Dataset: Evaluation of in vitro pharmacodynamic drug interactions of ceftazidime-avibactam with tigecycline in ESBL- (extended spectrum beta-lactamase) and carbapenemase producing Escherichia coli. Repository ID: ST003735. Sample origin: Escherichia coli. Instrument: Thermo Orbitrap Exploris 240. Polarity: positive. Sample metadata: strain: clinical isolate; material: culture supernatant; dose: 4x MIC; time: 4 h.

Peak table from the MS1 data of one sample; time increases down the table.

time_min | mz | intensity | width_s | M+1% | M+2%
1.61 | 171.1127 | 8.8e5 | 6 | - | -
1.61 | 86.0599 | 7.4e5 | 6 | - | -
1.63 | 381.1629 | 1.1e6 | 5 | - | -
1.64 | 170.1174 | 2.4e6 | 6 | - | -
1.64 | 515.3434 | 2.4e6 | 4 | - | -
1.64 | 603.3593 | 2.4e6 | 4 | 27 | -
1.64 | 280.1653 | 1.7e6 | 6 | 16 | -
1.64 | 120.0654 | 1.7e6 | 214 | - | -
1.64 | 397.1369 | 8.7e5 | 4 | - | -
1.64 | 106.0497 | 8.1e5 | 87 | - | -
1.64 | 341.1704 | 7.6e5 | 5 | - | -
1.64 | 598.3803 | 7.1e5 | 4 | - | -
1.64 | 397.1741 | 6.2e5 | 5 | - | -
1.66 | 257.1494 | 5.5e6 | 5 | 14 | -
1.66 | 271.1651 | 5.2e6 | 6 | 15 | -
1.66 | 243.1702 | 2.5e6 | 4 | - | -
1.66 | 416.2388 | 2.4e6 | 5 | - | -
1.66 | 359.2174 | 2.1e6 | 4 | - | -
1.66 | 329.2068 | 2.1e6 | 4 | 17 | -
1.66 | 358.2333 | 1.8e6 | 5 | - | -
1.66 | 239.1389 | 1.2e6 | 10 | - | -
1.66 | 279.1321 | 1.1e6 | 6 | - | -
1.66 | 589.3797 | 9.5e5 | 6 | - | -
1.66 | 297.1806 | 8.3e5 | 4 | - | -
1.66 | 686.4321 | 6.1e5 | 3 | - | -
1.67 | 552.3385 | 5.4e6 | 4 | - | -
1.67 | 345.2017 | 4.2e6 | 4 | - | -
1.67 | 315.1911 | 4.2e6 | 4 | - | -
1.67 | 344.2177 | 3.9e6 | 5 | 21 | -
1.67 | 414.2595 | 2.6e6 | 4 | - | -
1.67 | 402.2381 | 1.7e6 | 3 | - | -
1.67 | 363.1911 | 1.6e6 | 4 | - | -
1.67 | 228.1229 | 1.4e6 | 4 | - | -
1.67 | 400.2440 | 1.4e6 | 6 | - | -
1.67 | 411.2599 | 1.4e6 | 5 | - | -
1.67 | 214.1073 | 1.1e6 | 4 | - | -
1.67 | 283.1649 | 1.1e6 | 3 | - | -
1.67 | 442.2544 | 9.9e5 | 5 | - | -
1.67 | 430.2545 | 9.7e5 | 4 | - | -
1.67 | 456.2700 | 9.3e5 | 4 | - | -
1.67 | 327.1912 | 7.9e5 | 5 | - | -
1.67 | 686.3960 | 7.8e5 | 7 | - | -
1.67 | 140.0705 | 7.4e5 | 6 | - | -
1.67 | 501.2915 | 6.6e5 | 6 | - | -
1.67 | 284.1602 | 5.6e5 | 4 | - | -
1.69 | 386.2283 | 6.4e6 | 4 | 18 | 12
1.69 | 195.0915 | 5.8e6 | 3 | - | -
1.69 | 197.1283 | 5.7e6 | 5 | 11 | -
1.69 | 247.1109 | 5.5e6 | 5 | - | -
1.69 | 225.1232 | 5.4e6 | 4 | - | -
1.69 | 334.1758 | 5.4e6 | 3 | - | -
1.69 | 324.1915 | 5.3e6 | 4 | - | -
1.69 | 72.0806 | 5.1e6 | 5 | - | -
1.69 | 343.1862 | 4.9e6 | 4 | - | -
1.69 | 484.2650 | 4.5e6 | 3 | - | -
1.69 | 291.1337 | 4.3e6 | 4 | - | -
1.69 | 355.1649 | 4.2e6 | 4 | - | -
1.69 | 390.2020 | 3.9e6 | 3 | 19 | -
1.69 | 618.3126 | 3.9e6 | 3 | - | -
1.69 | 150.0582 | 3.8e6 | 26 | - | -
1.69 | 424.2439 | 3.5e6 | 4 | - | -
1.69 | 261.0902 | 3.4e6 | 4 | - | -
1.69 | 457.2652 | 2.7e6 | 3 | - | -
1.69 | 301.1755 | 2.7e6 | 4 | - | -
1.69 | 370.1970 | 2.6e6 | 3 | - | -
1.69 | 338.2072 | 2.2e6 | 4 | - | -
1.69 | 377.1704 | 2.2e6 | 4 | - | -
1.69 | 326.1707 | 2.2e6 | 4 | - | -
1.69 | 305.1490 | 2.2e6 | 4 | - | -
1.69 | 330.2020 | 2.2e6 | 4 | - | -
1.69 | 402.2233 | 2.2e6 | 4 | - | -
1.69 | 413.2392 | 2.1e6 | 3 | - | -
1.69 | 365.1702 | 2.0e6 | 4 | - | -
1.69 | 293.1485 | 2.0e6 | 6 | - | -
1.69 | 570.3490 | 1.8e6 | 5 | - | -
1.69 | 172.0966 | 1.7e6 | 4 | - | -
1.69 | 372.2126 | 1.6e6 | 6 | - | -
1.69 | 349.1756 | 1.6e6 | 4 | - | -
1.69 | 602.2847 | 1.5e6 | 3 | - | -
1.69 | 346.1759 | 1.5e6 | 5 | - | -
1.69 | 596.3645 | 1.5e6 | 3 | - | -
1.69 | 372.1913 | 1.5e6 | 3 | - | -
1.69 | 329.1704 | 1.4e6 | 20 | - | -
1.69 | 228.1341 | 1.4e6 | 7 | - | -
1.69 | 288.1916 | 1.4e6 | 5 | - | -
1.69 | 313.1755 | 1.4e6 | 4 | - | -
1.69 | 325.1755 | 1.3e6 | 4 | - | -
1.69 | 408.2126 | 1.2e6 | 6 | - | -
1.69 | 343.1993 | 1.2e6 | 3 | - | -
1.69 | 208.0967 | 1.2e6 | 4 | - | -
1.69 | 364.1841 | 1.2e6 | 5 | - | -
1.69 | 371.2287 | 1.2e6 | 6 | - | -
1.69 | 367.1860 | 1.1e6 | 5 | - | -
1.69 | 157.0970 | 1.1e6 | 6 | - | -
1.69 | 347.1959 | 1.1e6 | 3 | - | -
1.69 | 385.2441 | 1.1e6 | 4 | - | -
1.69 | 404.2180 | 1.1e6 | 3 | - | -
1.69 | 231.1126 | 1.1e6 | 8 | - | -
1.69 | 233.0953 | 1.0e6 | 6 | - | -
1.69 | 337.1755 | 1.0e6 | 5 | - | -
